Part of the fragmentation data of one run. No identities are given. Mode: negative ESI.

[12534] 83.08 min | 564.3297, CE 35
         m/z    intensity
-------------------------
    281.2736          112
    504.2034          671
    505.4156         2209
    506.4348         9999
    520.0420          142
    547.6985          119
    548.3435          165

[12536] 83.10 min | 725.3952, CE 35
         m/z    intensity
-------------------------
    204.7866          375
    248.9789          306
    359.3553          484
    377.3067          212
    397.1224          180
    415.3171          255
    445.3909          197
    519.1332          304
    553.0965          185
    563.3970          476
    605.5251          609
    627.2473          463
    641.3167          363
    669.2673          181
    679.2755         9999
    689.2087          793
    702.9255         1521
    707.3255         1326

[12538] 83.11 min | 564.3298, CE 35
         m/z    intensity
-------------------------
    504.3748          967
    505.3729         2619
    506.4111         9999
    520.1638          119
    548.0969          163

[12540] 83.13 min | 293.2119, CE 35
         m/z    intensity
-------------------------
    171.0277         2475
    172.1114          834
    183.0750          656
    184.0904          450
    185.0855         1012
    186.1273          275
    197.1384          482
    209.1324          157
    211.2094          267
    221.1696          217
    223.2560          841
    224.2475          512
    231.0485          232
    232.2298          237
    235.1405          561
    236.2209         1022
    275.2258         6430
    276.3412         9999

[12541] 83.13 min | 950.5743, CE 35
         m/z    intensity
-------------------------
    431.3694         9999
    484.1265          399
    504.3690         1913
    594.1735          254
    648.5073          277
    680.2429          340
    720.6008          175
    740.6825          305
    874.4175          196
    912.4688          104
    914.0215          321
    928.1789          150
    931.7996          593
    932.6278          732

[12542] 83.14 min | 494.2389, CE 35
         m/z    intensity
-------------------------
    281.2719          118
    282.0351          118
    330.3258          186
    347.0296          371
    408.9166          115
    417.4630          159
    430.2854          197
    431.4019         9999
    448.3696          524
    450.0894          520
    456.2346         1710
    457.0081          788
    457.8580         1214
    463.3735          209
    475.7388         1232
    476.3553          817

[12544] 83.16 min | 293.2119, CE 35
         m/z    intensity
-------------------------
    171.0486         2092
    172.1917         1163
    177.2087          151
    183.1815          767
    184.1524          284
    185.1149          814
    191.0807          146
    197.0667          421
    209.2128          175
    211.1757          202
    223.2040          840
    224.1678          238
    235.1658          927
    236.1924          563
    249.2999          464
    250.2085          190
    275.2360         6298
    276.2249         9999

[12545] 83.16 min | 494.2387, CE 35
         m/z    intensity
-------------------------
    323.1424          177
    339.7392          173
    431.3411         9999
    448.3309          270
    449.2743          228
    450.5193          168
    456.1609         1036
    457.8364          361
    459.2020          133
    466.7053          188
    475.6890          730
    476.4723          911
    479.4119          536

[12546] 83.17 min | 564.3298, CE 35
         m/z    intensity
-------------------------
    281.3331          187
    504.3804         1254
    505.5158         2374
    506.4234         9999
    522.2193          228
    523.5295          165
    538.5576          230
    548.3219          361

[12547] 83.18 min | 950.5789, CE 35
         m/z    intensity
-------------------------
    374.4453          209
    431.3938         9999
    504.4974          974
    580.4741          116
    805.6900          333
    857.8708          454
    874.3592          109
    894.5865          523
    904.2737          201
    906.9112          507
    918.1585          323
    931.5220          270
    932.4978          297

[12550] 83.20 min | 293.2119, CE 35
         m/z    intensity
-------------------------
    171.0357         2326
    172.1235         1041
    183.1340          776
    185.1165          917
    186.1463          279
    197.0593          555
    209.2246          223
    211.2349          387
    212.2524          274
    223.1821          442
    224.2531          240
    231.2450          221
    235.2284         1118
    236.2581          707
    249.2106          627
    265.2411          328
    275.2675         8354
    276.2278         9999

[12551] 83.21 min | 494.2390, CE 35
         m/z    intensity
-------------------------
    169.2206          168
    255.2237          549
    281.2625          155
    376.1104          103
    401.8073          263
    410.2519          126
    431.4379         9999
    434.2295          242
    436.4397          312
    449.4782          261
    450.4146          162
    456.3164          729
    458.2326          771
    467.1795          391
    477.5623          128
    478.2176          352
    479.4731          348

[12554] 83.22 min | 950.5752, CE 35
         m/z    intensity
-------------------------
    392.2037          453
    395.4224          334
    413.4232          493
    431.3104         9999
    447.3676          362
    504.6877          353
    529.3849          330
    612.1064          341
    620.0599          480
    715.5418          283
    831.8891          373
    860.6866         1131
    875.9557          509
    891.6098          795
    906.4843         1361
    914.3504          230
    925.1028          513
    932.4468         1084

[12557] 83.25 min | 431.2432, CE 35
         m/z    intensity
-------------------------
    144.9357         9999
    145.9353         6513
    147.0449          934
    163.0065          644
    164.0089          367
    164.8965          113
    285.1100          185
    286.2947          773
    387.1526         1046
    415.4414          428

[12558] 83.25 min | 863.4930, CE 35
         m/z    intensity
-------------------------
    316.2571         6220
    327.1343         4360
    345.2780         5307
    536.4022         7236
    593.0754         6108
    609.6728         9159
    651.6000         5307
    663.3447         2976
    672.7343         4467
    675.5783         3518
    707.0495         4865
    733.4804         2993
    778.5977         4274
    791.5678         9999
    817.7994         2954
    819.5540         5380
    845.4896         4692
    846.1127         3469

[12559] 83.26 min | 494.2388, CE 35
         m/z    intensity
-------------------------
    172.1430          157
    215.0923          198
    243.9494          154
    293.3094          230
    359.2603          336
    361.2320          274
    430.9968         3908
    431.8395         1135
    432.4762         9999
    435.2186          276
    441.4301          595
    448.9881         1029
    449.6602          207
    451.0910          289
    457.4174          796
    476.1986          433
    477.3928          754

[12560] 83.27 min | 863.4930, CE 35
         m/z    intensity
-------------------------
    385.0578         2322
    548.2748         3361
    642.3332         3442
    716.2736         3733
    719.0243         7177
    725.3531         5405
    730.4792         4411
    745.5551         1933
    749.0748         1749
    755.8699         1822
    776.2298         3325
    786.2767         7309
    809.6290         5258
    818.7186         3637
    820.8238         2397
    828.4483         3347
    845.7164         2883
    846.8498         9999

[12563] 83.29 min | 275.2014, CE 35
         m/z    intensity
-------------------------
    177.0795         1760
    231.2730         9999
    239.1301          121
    257.2787         1390

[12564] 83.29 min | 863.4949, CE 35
         m/z    intensity
-------------------------
    396.8842         3525
    407.3141         1053
    446.6613         3701
    535.1422         1661
    561.3019          936
    595.3532         1791
    607.3613         2455
    787.2972         2597
    789.4339         2468
    798.9504          789
    816.7006         6288
    817.5212         1374
    827.8389         1870
    835.3925         1975
    840.8148         1326
    844.4919         2861
    845.6915         5981
    861.8729         9999

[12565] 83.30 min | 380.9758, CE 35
         m/z    intensity
-------------------------
    118.9079         9999
    169.0084         2298
    199.1259         3349
    213.2452          862
    231.0523         5786
    247.0685         1810
    275.2460         1537
    294.1532          882
    297.0807          856
    312.2744         2558
    313.2942          882
    321.2779         8832
    335.0381         6733
    336.9764         2302
    339.2304         3376
    345.0879         2878
    361.1042         1650
    363.0561         6713

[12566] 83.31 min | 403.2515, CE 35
         m/z    intensity
-------------------------
    116.9486          202
    153.0352         7421
    201.1046          535
    241.0358          268
    276.1334          369
    303.2002          203
    306.9054          366
    316.7167          202
    323.2523         1147
    328.9384          209
    333.1962          251
    339.1998         9999
    355.3876          215
    357.2530         9726
    359.3143          383
    367.3376          871
    384.3237          232
    385.4483         2014

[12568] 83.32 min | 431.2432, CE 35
         m/z    intensity
-------------------------
    145.0167         9999
    163.0974          332
    285.3043          609
    413.3518          393

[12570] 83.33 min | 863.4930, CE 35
         m/z    intensity
-------------------------
    279.2609         7035
    330.0465         3899
    465.4453         3235
    492.0661         4812
    552.5417         3757
    581.3584         2566
    698.6967         1887
    699.6296         6284
    704.4495         8822
    740.7634         3930
    763.3916         6240
    767.2429         5112
    775.6448         9999
    797.9476         3879
    817.2602         1907
    827.2276         2154
    844.5207         2450
    845.2781         9916

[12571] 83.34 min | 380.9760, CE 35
         m/z    intensity
-------------------------
    118.8666         1894
    160.9604         2553
    163.1337         2252
    180.8461         3032
    244.8730         1966
    249.1902         3645
    301.9544         1932
    321.2604         5527
    322.2565         2927
    327.0675         2046
    331.0984         2051
    335.1895         5009
    337.2004         2566
    339.3510         3725
    345.2675         3110
    362.2252         7494
    363.2380         9999
    366.0504         2312

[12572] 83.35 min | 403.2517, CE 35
         m/z    intensity
-------------------------
    119.9395          288
    149.1342          147
    152.9386         8134
    164.9651          116
    229.2731          284
    241.1672          381
    247.2104          108
    259.1075          550
    291.2793          754
    323.3231         1158
    341.3944          117
    342.7960          148
    357.0980         9999
    357.7907          505
    369.2253          115
    373.3686          101
    385.3295         2334
    387.4501          716

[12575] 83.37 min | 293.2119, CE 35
         m/z    intensity
-------------------------
    171.0535         1411
    183.0977          576
    185.1910          245
    211.1789          874
    219.2090          121
    231.2213          294
    235.2625         1083
    249.2965          247
    265.2075          380
    275.2140         9999

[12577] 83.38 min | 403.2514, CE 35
         m/z    intensity
-------------------------
    148.8774          221
    152.9393         3574
    171.1416          348
    178.8468          209
    219.1992          249
    229.2745          271
    265.2221          206
    293.2126          243
    297.1577          425
    301.3224          441
    309.2894          271
    321.2211          563
    323.2385         2097
    339.3111         9999
    357.1408         6606
    359.2125          583
    383.2792          217
    385.3297         3523

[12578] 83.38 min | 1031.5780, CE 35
         m/z    intensity
-------------------------
    565.5770         6562
    566.3323         2285
    681.4786         1913
    685.5168          832
    722.6310         1413
    724.2344          993
    757.3701         1852
    758.3680         2632
    780.8093          928
    877.2261          976
    903.9122         2142
    907.1991         7953
    909.4120         2339
    953.6996         1330
    985.8545          790
    996.9253          494
   1013.8174         9999
   1014.4768         3986

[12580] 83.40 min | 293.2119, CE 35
         m/z    intensity
-------------------------
    171.0942         1424
    183.2205          652
    185.1695          167
    209.0919          128
    211.1026         1081
    235.2538         1227
    249.2613          412
    275.2338         9999

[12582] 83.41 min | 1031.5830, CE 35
         m/z    intensity
-------------------------
    353.1159         2147
    687.4412         2734
    721.6882         8085
    723.4529         5678
    724.6151         8232
    780.2654         2912
    823.3488         6176
    856.0127         6440
    878.7330         8808
    945.3545         6865
    969.8192         9110
    997.7354         9999
   1000.6482         6650
   1013.3466         6977

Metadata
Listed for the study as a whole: Petroselinum crispum, blank sample
Mass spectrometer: LTQ-FT (Thermo Fisher Scientific)
Run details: organism: Petroselinum crispum; treatment: cultivation shelf grown; cultivar: Paramount
Dataset: LC-MS analysis of parsley
